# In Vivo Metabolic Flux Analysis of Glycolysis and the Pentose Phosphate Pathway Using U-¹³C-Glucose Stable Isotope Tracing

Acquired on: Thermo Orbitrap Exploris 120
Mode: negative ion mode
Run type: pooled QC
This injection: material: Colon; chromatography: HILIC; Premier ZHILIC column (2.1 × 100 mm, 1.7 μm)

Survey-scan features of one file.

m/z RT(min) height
111.0088 3.84 4.5e5
507.1022 3.84 2.9e5
121.0295 3.84 2.3e5
181.0602 3.84 2.3e5
94.9808 3.84 2.1e5
136.0265 3.84 1.8e5
93.0206 3.85 1.5e6
191.0197 3.85 1.2e6
103.0037 3.85 8.8e5
229.9874 3.85 4.6e5
636.1759 3.85 4.2e5
244.9393 3.85 4.1e5
886.2043 3.85 3.4e5
128.0353 3.85 3.2e5
332.0444 3.85 3.2e5
761.1895 3.85 2.9e5
150.0230 3.85 2.9e5
133.0268 3.85 2.8e5
104.0128 3.85 2.0e5
71.0138 3.86 1.1e6
115.0036 3.86 8.4e5
161.0455 3.86 8.2e5
119.9761 3.86 7.7e5
75.0087 3.86 7.4e5
72.9931 3.86 4.9e5
209.0302 3.86 4.5e5
96.0203 3.86 3.9e5
135.0424 3.86 3.8e5
144.0315 3.86 2.5e5
163.0611 3.86 2.3e5
293.0321 3.86 2.2e5
73.0295 3.86 2.1e5
892.2591 3.86 1.9e5
91.0036 3.86 1.7e5
157.0394 3.86 1.6e5
112.0516 3.86 1.2e6
521.0329 3.86 9.1e5
396.0187 3.86 7.7e5
145.0268 3.86 5.3e5
84.9906 3.86 4.2e5
119.0237 3.86 4.1e5
147.0299 3.86 3.4e5
209.1547 3.86 2.8e5
646.0488 3.86 2.4e5
119.0170 3.88 4.6e5
862.0355 3.89 1.1e6
485.0029 3.89 8.1e5
373.0104 3.90 1.3e6
225.0243 3.90 1.3e6
1014.0291 3.90 8.3e5
920.0466 3.90 8.1e5
362.9814 3.90 5.9e5
76.2562 3.90 5.5e5
99.0063 3.90 4.9e5
1044.0532 3.91 1.3e6
97.6724 3.91 1.1e6
291.0072 3.91 1.1e6
619.0195 3.91 1.0e6
537.0165 3.91 1.0e6
701.0228 3.91 9.5e5
79.5607 3.91 9.1e5
106.7839 3.91 7.1e5
608.9915 3.91 5.3e5
203.0741 3.91 1.2e6
127.0013 3.91 9.8e5
70.4492 3.91 9.4e5
895.0176 3.91 7.5e5
634.0727 3.91 7.1e5
444.9846 3.91 6.4e5
280.9788 3.91 6.4e5
606.9295 3.91 6.3e5
388.0457 3.91 6.0e5
96.7571 3.91 5.3e5
783.0256 3.91 5.2e5
88.6723 3.91 4.6e5
961.5494 3.92 1.2e6
977.0214 3.92 4.0e5
1043.5512 3.93 1.0e6
455.0132 3.93 8.6e5
509.0218 3.94 6.9e5
856.0783 3.95 9.1e5
932.0268 3.95 8.0e5
402.9999 3.95 6.2e5
492.9902 3.95 6.1e5
932.5280 3.95 2.9e5
574.9929 3.96 1.3e6
813.0143 3.96 8.4e5
265.0475 3.96 6.2e5
938.0812 3.96 5.7e5
116.9725 3.96 4.8e5
427.0186 3.96 4.3e5
365.0634 3.96 2.8e5
410.9874 3.97 6.0e5
772.9959 3.97 1.9e5
554.0067 3.98 3.1e5
112.9856 3.98 2.4e5
93.0206 3.98 1.4e6
918.9794 3.98 2.7e5
821.5037 3.98 2.2e5
718.0108 3.98 1.6e5
823.0070 3.98 1.3e5
926.9660 3.99 2.5e5
832.9831 3.99 2.4e5
288.0137 3.99 2.3e5
569.0062 3.99 1.9e5
651.0111 3.99 1.9e5
299.0063 3.99 1.7e5
245.0432 3.99 1.6e5
790.0491 3.99 1.5e5
143.9914 4.00 6.8e5
791.9812 4.00 2.9e5
836.9770 4.00 2.8e5
626.0425 4.00 2.6e5
390.0008 4.00 2.6e5
544.0401 4.00 1.3e5
85.0043 4.00 8.7e5
672.9702 4.00 3.4e5
846.0389 4.00 2.2e5
590.9669 4.00 2.0e5
119.0170 4.01 8.4e5
341.1088 4.01 6.3e5
518.0277 4.01 5.9e5
600.0308 4.01 5.0e5
682.0336 4.01 4.9e5
754.9726 4.01 3.2e5
764.0365 4.01 3.1e5
276.0701 4.01 2.1e5
230.0645 4.01 1.4e5
577.0641 4.01 1.4e5
203.0285 4.02 1.5e6
354.0216 4.02 8.4e5
436.0247 4.02 7.8e5
85.0043 4.02 7.2e5
546.2529 4.02 4.9e5
129.0192 4.02 4.2e5
272.0185 4.02 3.6e5
235.9736 4.02 3.5e5
787.9982 4.02 2.3e5
145.9655 4.02 2.3e5
870.0012 4.02 1.6e5
413.0587 4.02 1.3e5
270.1347 4.02 1.3e5
75.0087 4.03 3.2e5
209.1546 4.03 2.9e5
196.9943 4.03 2.9e5
705.9948 4.03 2.7e5
178.9837 4.03 1.9e5
205.0026 4.03 1.7e5
403.0198 4.03 1.6e5
253.1445 4.03 1.6e5
485.0228 4.03 1.5e5
266.0316 4.03 1.5e5
255.0091 4.03 1.4e5
222.0301 4.03 1.4e5
239.0141 4.04 1.2e6
192.9900 4.04 7.2e5
450.1289 4.04 2.8e5
148.9400 4.04 2.1e5
298.1296 4.04 1.9e5
194.9641 4.04 1.7e5
623.9922 4.04 1.4e5
434.0980 4.04 1.4e5
241.0100 4.04 1.3e5
239.0772 4.04 8.6e5
116.9285 4.04 6.3e5
129.0193 4.04 5.7e5
149.0455 4.04 4.4e5
348.0968 4.04 4.2e5
119.9761 4.04 3.9e5
119.0349 4.04 1.5e5
282.0286 4.04 1.4e5
174.0408 4.05 4.3e5
134.0472 4.05 2.3e5
242.9969 4.05 1.8e5
75.0087 4.06 4.8e5
365.1353 4.07 2.6e5
146.9659 4.07 1.2e6
275.0539 4.07 1.5e5
378.1040 4.08 4.7e5
241.0928 4.08 4.3e5
256.9611 4.08 1.3e5
242.0799 4.10 1.3e5
220.0074 4.11 6.2e5
232.9246 4.11 4.3e5
236.9528 4.11 2.2e5
117.9287 4.11 1.9e5
158.9390 4.12 3.9e5
155.9469 4.12 1.3e5
154.9473 4.12 1.0e6
112.0516 4.12 7.5e5
74.0247 4.12 4.4e5
272.8831 4.13 2.5e5
194.9058 4.14 1.1e6
172.9579 4.14 6.7e5
198.0496 4.15 2.2e5
116.0465 4.15 2.1e5
195.9057 4.15 2.0e5
290.9449 4.16 3.4e5
71.0138 4.18 3.1e5
115.0036 4.19 7.4e5
72.9931 4.19 2.9e5
75.0087 4.19 1.0e6
124.0074 4.19 7.3e5
112.0516 4.19 7.3e5
259.0128 4.19 5.4e5
103.0036 4.19 3.6e5
89.0244 4.20 1.4e6
209.0303 4.20 2.0e5
118.0510 4.21 9.6e5
181.0480 4.21 1.7e5
345.0541 4.21 1.3e5
217.0030 4.22 6.1e5
87.0087 4.22 3.5e5
234.9757 4.22 2.9e5
201.0254 4.22 2.7e5
156.9908 4.22 1.9e5
119.0348 4.22 1.7e5
276.0700 4.22 1.2e5
275.0538 4.23 3.5e5
228.0640 4.23 2.9e5
149.0455 4.23 2.6e5
376.1182 4.23 1.3e5
145.0268 4.24 2.5e5
161.0216 4.24 2.0e5
133.0268 4.24 1.5e5
275.0408 4.25 2.6e5
134.8946 4.25 1.8e5
239.0772 4.26 6.1e5
402.0370 4.26 1.4e5
293.1758 4.26 1.3e5
116.9285 4.26 1.2e6
75.0087 4.26 1.1e6
156.0278 4.26 7.3e5
85.0294 4.26 6.6e5
165.0404 4.26 6.2e5
215.0327 4.26 5.5e5
161.0455 4.26 4.7e5
208.9856 4.26 4.5e5
187.0974 4.26 3.3e5
117.0192 4.26 2.4e5
320.0339 4.26 2.4e5
171.0387 4.26 2.4e5
210.9828 4.26 1.7e5
105.0193 4.26 1.7e5
238.0308 4.26 1.5e5
232.0139 4.26 1.5e5
129.0193 4.27 1.1e6
226.9963 4.27 8.9e5
99.0087 4.27 8.2e5
112.9880 4.27 3.2e5
228.9934 4.27 3.1e5
345.0874 4.27 2.7e5
249.0467 4.27 2.0e5
254.0154 4.27 1.9e5
168.0777 4.27 1.9e5
145.0143 4.27 1.8e5
236.0047 4.27 1.5e5
230.0394 4.28 5.7e5
257.0778 4.28 3.2e5
167.0437 4.28 2.2e5
274.9500 4.29 1.0e6
256.9394 4.29 8.5e5
88.0404 4.29 7.3e5
234.9915 4.29 7.0e5
242.0758 4.29 3.1e5
253.0020 4.29 2.9e5
620.3094 4.29 2.3e5
211.0011 4.29 1.5e5
481.1635 4.30 3.3e5
557.0633 4.30 2.7e5
511.1267 4.30 2.3e5
695.1515 4.30 2.1e5
128.0353 4.31 1.3e6
343.0756 4.31 1.3e6
127.0037 4.31 1.3e6
395.0207 4.31 7.0e5
739.1030 4.31 5.8e5
84.9906 4.31 3.8e5
755.0768 4.31 3.6e5
421.0746 4.31 3.1e5
96.0203 4.31 3.0e5
119.0238 4.31 3.0e5
709.1401 4.31 2.5e5
146.0347 4.31 2.5e5
777.0594 4.31 2.5e5
725.1138 4.31 2.3e5
104.0128 4.31 2.1e5
769.0664 4.31 1.4e6
785.0400 4.31 1.2e6
443.0568 4.31 1.1e6
73.0295 4.31 1.0e6
358.0463 4.31 9.0e5
641.0696 4.31 7.6e5
839.0834 4.31 5.6e5
83.0138 4.31 5.0e5
174.0170 4.31 4.7e5
160.0377 4.31 4.5e5
855.0576 4.31 4.2e5
657.0440 4.31 3.5e5
135.0424 4.31 3.4e5
822.9959 4.31 3.1e5
117.0205 4.31 2.1e5
86.0000 4.31 1.7e5
72.9931 4.32 1.1e6
807.0226 4.32 9.8e5
791.0482 4.32 8.2e5
109.0407 4.32 6.4e5
351.0567 4.32 6.1e5
80.0016 4.32 5.1e5
131.0349 4.32 5.1e5
88.0121 4.32 4.8e5
801.0133 4.32 4.5e5
593.0338 4.32 3.8e5
372.0309 4.32 3.0e5
603.0002 4.32 2.9e5
1005.0339 4.32 2.6e5
609.0072 4.32 2.0e5
189.0039 4.32 1.8e5
305.0447 4.32 1.5e5
121.0294 4.32 1.3e5
541.0897 4.33 8.1e5
410.9943 4.33 2.1e5
260.0022 4.34 3.5e5
329.0869 4.34 3.2e5
533.1084 4.34 1.9e5
208.9857 4.35 2.3e5
249.0468 4.35 2.2e5
395.1160 4.35 1.9e5
93.0206 4.36 1.0e6
227.0649 4.36 9.5e5
226.9964 4.36 4.9e5
203.0203 4.36 2.6e5
257.0778 4.36 2.1e5
134.8946 4.36 1.9e5
290.9448 4.36 1.9e5
228.9934 4.36 1.6e5
309.0682 4.36 1.3e5
173.0092 4.37 1.2e6
71.0140 4.37 1.2e6
230.0394 4.37 1.1e6
167.0438 4.37 3.1e5
305.0229 4.37 1.3e5
361.0905 4.37 7.0e5
388.1096 4.37 4.8e5
363.0873 4.37 2.2e5
223.0201 4.37 1.6e5
303.0809 4.38 2.2e5
595.2012 4.38 2.1e5
753.2000 4.38 2.0e5
156.9908 4.38 1.7e5
119.0170 4.38 1.7e5
741.2693 4.38 1.6e5
223.0284 4.38 1.3e5
655.2222 4.39 8.2e5
398.1195 4.39 7.4e5
784.1498 4.39 7.0e5
177.0404 4.39 3.2e5
852.3031 4.39 3.1e5
163.0612 4.39 2.7e5
444.1720 4.39 2.4e5
737.2255 4.39 2.4e5
175.0724 4.39 2.1e5
659.2675 4.39 2.0e5
520.1225 4.39 2.0e5
286.1020 4.39 1.8e5
916.3699 4.39 1.8e5
236.0775 4.39 1.7e5
128.0353 4.40 8.7e5
277.1403 4.40 7.6e5
913.3283 4.40 3.7e5
124.0074 4.40 3.2e5
331.1277 4.40 1.6e5
648.6743 4.40 1.6e5
942.3134 4.40 1.5e5
75.0087 4.40 1.1e6
118.0510 4.40 9.7e5
152.9958 4.40 9.2e5
319.0911 4.40 8.4e5
168.0778 4.40 3.6e5
928.2992 4.40 3.5e5
80.0016 4.40 3.5e5
160.0377 4.40 3.4e5
96.0203 4.40 2.8e5
256.0955 4.40 2.2e5
253.1444 4.40 2.2e5
121.0156 4.40 2.1e5
777.2254 4.40 1.9e5
905.7766 4.40 1.7e5
109.0156 4.40 1.5e5
209.0302 4.40 1.5e5
236.1055 4.40 1.3e5
112.0153 4.40 1.3e5
168.0431 4.41 1.2e6
171.0064 4.41 8.3e5
428.1092 4.41 7.0e5
78.9592 4.41 6.7e5
201.0710 4.41 6.6e5
84.9907 4.41 3.8e5
161.0218 4.41 3.3e5
292.0725 4.41 3.0e5
